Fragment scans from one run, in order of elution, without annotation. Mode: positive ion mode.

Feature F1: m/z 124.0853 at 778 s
83.0589 [35]
84.0436 [8]
124.0857 [1000]

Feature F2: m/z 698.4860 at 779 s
81.0305 [117]
173.1550 [67]
190.8980 [67]
231.1941 [92]
316.2068 [67]
369.1156 [74]
446.3154 [63]
582.2588 [63]
688.4865 [65]
698.4886 [1000]

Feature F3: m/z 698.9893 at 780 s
229.1696 [64]
298.7965 [60]
370.0738 [57]
549.7370 [72]
619.3872 [58]
673.2665 [66]
695.9719 [55]
697.3141 [55]
697.4536 [58]
698.9892 [1000]

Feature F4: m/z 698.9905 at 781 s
124.0548 [57]
142.9297 [67]
208.9016 [59]
214.1523 [114]
231.1896 [53]
382.7524 [71]
482.0382 [59]
620.4332 [51]
696.5021 [75]
698.9890 [1000]

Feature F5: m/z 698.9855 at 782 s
115.1072 [68]
174.1507 [46]
185.1356 [55]
186.1398 [46]
370.2544 [58]
371.1426 [49]
555.3807 [51]
673.5489 [51]
697.4771 [60]
698.9886 [1000]

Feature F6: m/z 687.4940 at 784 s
223.0670 [481]
225.0430 [1000]
266.9941 [322]
297.0865 [507]
299.0585 [989]
355.0747 [544]
356.0690 [411]
359.0305 [396]
371.1003 [330]
685.2231 [300]

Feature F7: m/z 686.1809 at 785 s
223.0625 [795]
225.0426 [901]
285.0083 [440]
297.0833 [456]
299.0608 [790]
355.0688 [875]
371.1014 [1000]
372.1003 [396]
429.0893 [424]
686.1838 [711]

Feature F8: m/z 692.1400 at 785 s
223.0657 [149]
225.0364 [155]
227.0411 [180]
285.0081 [96]
286.0096 [161]
299.0608 [154]
355.0666 [124]
357.0624 [116]
358.0707 [106]
692.1390 [1000]

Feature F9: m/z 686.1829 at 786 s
223.0613 [695]
225.0445 [701]
285.0101 [283]
297.0826 [483]
299.0623 [915]
355.0689 [810]
371.1011 [1000]
372.1025 [272]
429.0867 [283]
686.1842 [711]

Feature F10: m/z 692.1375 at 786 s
224.0614 [168]
225.0436 [151]
225.0564 [148]
227.0376 [108]
299.0676 [157]
300.0621 [95]
301.0579 [101]
371.0977 [86]
689.4984 [106]
692.1420 [1000]

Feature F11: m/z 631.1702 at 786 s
210.0125 [90]
223.0615 [127]
225.0458 [182]
227.0452 [111]
267.0208 [87]
288.0077 [93]
301.0571 [90]
371.1027 [87]
373.1166 [89]
631.1671 [1000]

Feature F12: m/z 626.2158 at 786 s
223.0631 [472]
225.0430 [902]
281.0512 [337]
285.0075 [907]
299.0603 [936]
355.0699 [559]
359.0246 [435]
371.1018 [1000]
372.1002 [447]
445.1158 [374]

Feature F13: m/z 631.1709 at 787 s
223.0629 [42]
287.0059 [46]
299.0617 [53]
301.0571 [57]
357.0714 [51]
371.1000 [59]
372.1016 [51]
373.1042 [76]
374.1021 [50]
631.1722 [1000]

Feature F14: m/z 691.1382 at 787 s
223.0616 [83]
225.0400 [120]
267.0002 [115]
299.0672 [132]
300.0632 [94]
355.0735 [124]
356.0723 [115]
357.0659 [158]
373.0984 [243]
691.1357 [1000]

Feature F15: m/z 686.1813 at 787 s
223.0616 [508]
225.0445 [412]
281.0490 [290]
285.0048 [295]
299.0604 [1000]
355.0675 [816]
356.0706 [231]
371.1027 [449]
372.1036 [333]
373.0903 [221]

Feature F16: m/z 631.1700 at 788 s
223.0640 [49]
224.0599 [43]
225.0588 [58]
301.0603 [50]
355.0712 [41]
357.0695 [65]
371.0987 [69]
372.1046 [119]
373.0996 [158]
631.1722 [1000]

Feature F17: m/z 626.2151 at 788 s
223.0620 [367]
225.0437 [1000]
267.0003 [363]
285.0063 [482]
299.0595 [751]
300.0586 [400]
355.0698 [588]
371.1019 [979]
372.0981 [367]
445.1156 [367]

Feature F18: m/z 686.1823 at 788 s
223.0647 [490]
225.0430 [562]
283.0346 [271]
285.0085 [418]
297.0826 [240]
299.0621 [913]
355.0713 [504]
371.1020 [1000]
372.1012 [237]
373.0934 [251]

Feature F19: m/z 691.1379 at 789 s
223.0623 [65]
297.0820 [74]
299.0630 [59]
300.0652 [81]
355.0724 [77]
357.0615 [82]
371.1019 [65]
372.1061 [91]
373.0976 [165]
691.1381 [1000]

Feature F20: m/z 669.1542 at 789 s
209.0214 [195]
266.9955 [199]
281.0477 [353]
283.0295 [217]
299.0601 [611]
355.0687 [1000]
356.0758 [312]
359.0286 [303]
371.1061 [312]
372.0970 [208]

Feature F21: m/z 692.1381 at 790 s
224.0591 [74]
225.0444 [160]
299.0574 [97]
301.0603 [80]
356.0692 [122]
357.0711 [80]
372.1007 [110]
373.0884 [83]
374.0911 [85]
692.1364 [1000]

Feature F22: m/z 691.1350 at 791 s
190.9020 [83]
223.0633 [151]
225.0442 [141]
300.0696 [73]
355.0728 [70]
356.0663 [82]
357.0635 [95]
373.0967 [142]
431.0864 [69]
691.1337 [1000]

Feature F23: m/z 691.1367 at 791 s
190.9015 [112]
225.0452 [97]
227.0367 [92]
285.0064 [95]
297.0786 [95]
298.0783 [99]
299.0842 [95]
355.0726 [116]
373.0994 [103]
691.1353 [1000]

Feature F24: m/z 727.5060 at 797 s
214.1542 [57]
243.1771 [64]
330.7417 [31]
551.3660 [30]
555.3744 [33]
587.5360 [42]
624.5277 [33]
707.1413 [33]
725.5314 [86]
727.5079 [1000]

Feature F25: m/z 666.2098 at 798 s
223.0638 [764]
225.0421 [862]
226.0459 [438]
299.0579 [1000]
355.0711 [502]
634.1630 [483]
649.1890 [754]
650.1894 [566]
651.1702 [389]
666.2074 [601]

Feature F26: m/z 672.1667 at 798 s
169.0617 [86]
202.9912 [77]
209.0221 [79]
225.0418 [137]
227.0420 [170]
228.0173 [98]
285.0046 [125]
301.0588 [84]
583.1194 [82]
672.1619 [1000]

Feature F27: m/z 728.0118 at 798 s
76.0350 [41]
85.0587 [43]
159.1345 [56]
231.1949 [41]
265.0993 [47]
367.7653 [47]
389.8651 [40]
576.6776 [56]
726.4974 [52]
728.0108 [1000]

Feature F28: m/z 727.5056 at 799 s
117.0957 [36]
385.9612 [36]
445.2610 [51]
721.6816 [32]
724.1590 [48]
724.8286 [56]
725.0250 [83]
725.2596 [32]
725.5060 [79]
727.5037 [1000]

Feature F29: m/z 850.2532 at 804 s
223.0641 [307]
225.0417 [494]
285.0117 [268]
299.0588 [610]
355.0706 [1000]
356.0705 [334]
359.0298 [370]
371.1017 [777]
372.1011 [356]
445.1183 [508]

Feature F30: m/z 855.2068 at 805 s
299.0626 [151]
355.0694 [171]
359.0256 [78]
371.1081 [149]
372.1031 [225]
373.1032 [186]
446.1259 [92]
852.0967 [106]
852.5690 [77]
855.2075 [1000]

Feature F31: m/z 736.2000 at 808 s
223.0492 [131]
225.0409 [188]
226.0419 [176]
227.0382 [125]
285.0074 [225]
299.0594 [128]
358.0529 [125]
361.0286 [176]
431.0822 [164]
736.2016 [1000]

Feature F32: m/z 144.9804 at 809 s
121.9645 [1000]
123.9657 [49]
131.9592 [264]
144.9811 [269]

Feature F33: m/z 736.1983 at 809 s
167.0544 [296]
225.0398 [243]
227.0404 [303]
285.0233 [237]
355.0540 [243]
356.0680 [355]
357.0532 [230]
373.0910 [276]
446.1220 [243]
736.2045 [1000]

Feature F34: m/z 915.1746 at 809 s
149.0465 [184]
299.9064 [105]
339.9415 [124]
344.9861 [111]
491.0569 [108]
581.1006 [114]
637.0900 [121]
639.0897 [108]
893.6176 [140]
915.1736 [1000]

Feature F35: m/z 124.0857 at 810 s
94.8795 [8]
124.0850 [1000]

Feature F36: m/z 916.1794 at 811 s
250.9120 [237]
291.2321 [203]
411.9522 [203]
473.9731 [186]
476.0070 [254]
581.0982 [243]
677.9651 [311]
678.0015 [254]
789.9909 [446]
916.1705 [1000]

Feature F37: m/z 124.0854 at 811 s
83.0572 [11]
124.0855 [1000]

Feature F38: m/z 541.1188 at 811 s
226.0442 [68]
299.0626 [138]
300.0695 [77]
301.0569 [92]
311.1442 [70]
417.0132 [92]
418.0358 [92]
506.1185 [81]
521.1357 [101]
541.1192 [1000]

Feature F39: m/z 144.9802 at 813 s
121.9646 [1000]
123.9644 [93]
131.9606 [168]
144.9795 [361]

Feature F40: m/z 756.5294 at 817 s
214.1610 [74]
215.9964 [85]
295.9027 [88]
370.2621 [76]
485.3287 [74]
629.4708 [127]
711.3764 [85]
712.3671 [129]
754.0429 [97]
756.5291 [1000]

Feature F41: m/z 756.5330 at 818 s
139.0737 [42]
185.1322 [47]
243.1749 [41]
359.2563 [44]
488.1908 [42]
679.4591 [52]
706.1188 [42]
711.3820 [86]
712.3778 [85]
756.5287 [1000]

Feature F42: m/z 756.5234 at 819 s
87.0532 [41]
243.1782 [49]
272.2053 [42]
411.2928 [42]
629.4879 [47]
696.3486 [79]
711.3772 [212]
712.3882 [179]
713.4462 [42]
756.5251 [1000]

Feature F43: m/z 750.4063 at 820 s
173.1508 [73]
219.0861 [116]
387.2016 [108]
473.1590 [57]
693.3530 [126]
694.3452 [59]
709.3799 [1000]
710.3824 [392]
711.3818 [358]
712.3719 [124]

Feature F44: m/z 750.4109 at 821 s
331.1466 [41]
333.0749 [44]
693.3565 [69]
694.3427 [36]
695.3553 [35]
696.3381 [37]
709.3804 [1000]
710.3826 [478]
711.3836 [459]
712.3842 [100]

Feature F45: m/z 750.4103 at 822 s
299.0312 [40]
387.2093 [35]
472.1588 [40]
693.3507 [98]
694.3617 [35]
695.3484 [38]
709.3828 [1000]
710.3878 [424]
711.3840 [479]
712.3827 [158]

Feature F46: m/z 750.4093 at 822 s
387.2101 [47]
471.1472 [32]
521.2241 [27]
653.3138 [33]
693.3487 [100]
694.3557 [44]
709.3844 [1000]
710.3861 [282]
711.3837 [427]
712.3856 [150]

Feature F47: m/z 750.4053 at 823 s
219.0892 [44]
332.1487 [29]
487.1809 [40]
693.3520 [162]
694.3453 [36]
695.3433 [63]
709.3786 [1000]
710.3834 [425]
711.3793 [500]
712.3817 [111]

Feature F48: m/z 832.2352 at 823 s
225.0423 [567]
239.0923 [461]
285.0111 [513]
299.0652 [609]
344.9752 [359]
355.0698 [1000]
357.0752 [353]
359.0266 [365]
429.0828 [381]
832.2360 [522]

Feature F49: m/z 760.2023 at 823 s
223.0606 [371]
225.0429 [1000]
281.0521 [271]
299.0593 [260]
355.0668 [698]
371.0999 [591]
756.5258 [719]
757.0325 [631]
757.5217 [379]
760.2073 [321]

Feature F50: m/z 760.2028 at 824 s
223.0614 [700]
225.0424 [674]
285.0117 [532]
299.0627 [897]
355.0695 [495]
371.0988 [1000]
756.5264 [832]
757.0225 [763]
757.5344 [371]
760.1957 [734]

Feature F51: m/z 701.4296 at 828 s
225.0417 [131]
285.0068 [166]
297.0811 [140]
299.0605 [246]
371.0977 [283]
445.1195 [279]
447.1259 [131]
645.3710 [1000]
646.3705 [324]
647.3763 [127]

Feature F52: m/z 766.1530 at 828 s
223.0637 [157]
224.0587 [134]
225.0396 [453]
227.0395 [175]
299.0612 [210]
372.1012 [200]
373.0949 [321]
431.0849 [175]
762.1981 [135]
766.1509 [1000]

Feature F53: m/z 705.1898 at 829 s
223.0642 [179]
225.0589 [120]
299.0656 [114]
355.0700 [140]
357.0632 [131]
371.1020 [107]
372.1001 [136]
645.3716 [511]
646.3692 [333]
705.1886 [1000]

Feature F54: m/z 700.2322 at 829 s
223.0622 [698]
225.0417 [505]
285.0092 [671]
297.0820 [524]
299.0627 [826]
355.0677 [832]
371.1008 [897]
372.0983 [576]
645.3661 [1000]
646.3636 [745]

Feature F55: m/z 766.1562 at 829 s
223.0623 [274]
225.0419 [327]
226.0459 [145]
268.9880 [143]
281.0600 [129]
299.0583 [167]
361.0255 [186]
371.0977 [188]
373.0943 [174]
766.1532 [1000]

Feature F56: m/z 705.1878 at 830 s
299.0591 [135]
355.0685 [70]
356.0745 [68]
357.0671 [66]
371.1025 [138]
372.0976 [99]
373.1007 [148]
447.1163 [81]
645.3657 [80]
705.1888 [1000]

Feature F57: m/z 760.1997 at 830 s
223.0633 [739]
225.0420 [731]
267.0060 [412]
285.0039 [832]
299.0617 [702]
355.0676 [777]
356.0710 [281]
359.0250 [378]
371.0997 [1000]
706.1884 [265]

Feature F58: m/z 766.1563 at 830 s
223.0622 [127]
299.0642 [221]
356.0759 [150]
357.0653 [162]
371.0980 [203]
372.0955 [191]
705.1923 [248]
706.1851 [326]
707.2119 [147]
766.1580 [1000]

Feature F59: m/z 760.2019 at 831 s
207.0351 [350]
223.0580 [257]
225.0408 [451]
267.0032 [265]
287.0042 [319]
299.0576 [1000]
355.0685 [455]
356.0738 [241]
371.1032 [479]
372.0909 [385]

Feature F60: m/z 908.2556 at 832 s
149.0440 [344]
167.0543 [485]
225.0420 [542]
239.0947 [721]
299.0598 [556]
355.0658 [599]
356.0744 [451]
359.0264 [643]
418.9921 [344]
429.0871 [1000]

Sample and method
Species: Citrus sinensis
MS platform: maXis 4G
Preparation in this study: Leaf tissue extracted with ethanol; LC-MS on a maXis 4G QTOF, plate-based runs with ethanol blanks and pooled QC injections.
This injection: extract: ethanol; strain: Valencia orange; material: leaf
Title: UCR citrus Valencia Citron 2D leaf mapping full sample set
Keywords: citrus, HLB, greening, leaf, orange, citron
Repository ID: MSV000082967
